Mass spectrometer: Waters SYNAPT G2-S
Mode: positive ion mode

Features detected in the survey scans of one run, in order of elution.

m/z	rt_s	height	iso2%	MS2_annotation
412.7624	532	2.6e3	-
552.6554	532	2.5e3	-
690.5652	532	2.4e3	-
136.9402	532	2.4e3	-
242.8975	532	2.3e3	-
550.6750	532	1.9e3	-
468.7296	532	1.9e3	-
182.9803	532	1.9e3	-
752.5667	532	1.7e3	-
343.9630	532	1.7e3	-
452.6978	537	1.2e4	42
245.1603	537	1.0e4	-
314.7867	537	8.9e3	-
370.7528	537	7.5e3	-
590.6095	537	5.3e3	70
508.6636	537	4.4e3	-
316.7851	537	3.8e3	-
372.7511	537	3.4e3	-
510.6617	537	3.0e3	-
160.9014	537	2.9e3	-
180.8717	537	2.6e3	-
652.6099	537	2.0e3	-
728.5232	537	1.9e3	-
436.7240	537	1.8e3	-
730.5196	537	1.6e3	-
779.1470	541	6.8e3	68
705.1298	541	3.3e3	71
554.6523	541	1.7e3	-
160.0972	545	3.7e4	-	C7H14NO3+
100.0762	545	3.4e3	-
143.0819	549	3.3e4	-
169.1340	549	2.5e3	-
233.0783	549	1.8e3	-
275.1599	552	1.9e4	-
118.0867	552	1.2e4	-
417.2441	552	1.0e4	-
256.1110	552	9.4e3	5
241.1545	552	6.0e3	-
270.0637	552	4.9e3	-
363.9858	552	2.0e3	-
192.1230	557	5.9e3	27
255.1273	557	2.7e3	-
178.1075	557	1.7e3	-
129.0663	561	2.0e4	-
186.1119	561	1.8e4	-
687.2009	561	2.0e3	-
154.1343	565	3.7e4	-
198.1238	565	1.7e4	-
132.1024	565	5.2e3	-
236.0793	565	3.5e3	-
240.2318	565	3.1e3	-
330.1906	565	2.8e3	-
195.9774	565	2.8e3	-
213.1233	565	1.9e3	-
194.1541	565	1.8e3	-
137.0461	569	9.8e3	-
124.0873	569	5.0e3	-
351.0677	569	2.5e3	-
162.1129	577	3.3e6	1	C7H16NO3+
103.0395	577	2.2e5	1
102.0918	577	5.1e4	-
162.4152	577	3.1e3	-
162.3747	577	2.9e3	-
162.4701	577	2.0e3	-
162.3885	577	1.8e3	-
162.4269	577	1.8e3	-
162.4033	581	3.1e3	-
162.2259	581	2.7e3	-
170.0327	581	2.5e3	-
162.2728	581	2.3e3	-
162.4327	581	2.1e3	-
612.2951	581	1.9e3	-
162.3326	581	1.8e3	-
162.4466	585	3.1e3	-
162.3576	585	1.7e3	-
162.3012	585	1.7e3	-
132.0771	589	4.1e4	-
144.1024	589	4.0e3	-
316.1741	589	4.0e3	-
190.1440	594	9.8e3	-
318.1902	594	5.4e3	-
835.2358	594	4.5e3	-
355.0689	594	2.8e3	-
302.1591	594	2.7e3	-
118.0866	597	1.1e4	-
100.0762	597	4.2e3	-
190.1186	597	3.2e3	-
192.1228	597	2.6e3	-
333.0863	597	2.3e3	-
124.0873	602	3.9e3	-
170.0927	602	2.9e3	-
304.1748	605	8.0e4	-
385.1277	605	7.0e4	-	C14H21N6O5S+
130.0502	605	6.7e4	-
146.0928	605	2.1e4	-
745.4166	605	1.9e4	-
136.0621	605	1.9e4	-
250.0738	605	1.4e4	-
134.0273	605	7.5e3	-
222.9880	605	5.7e3	-
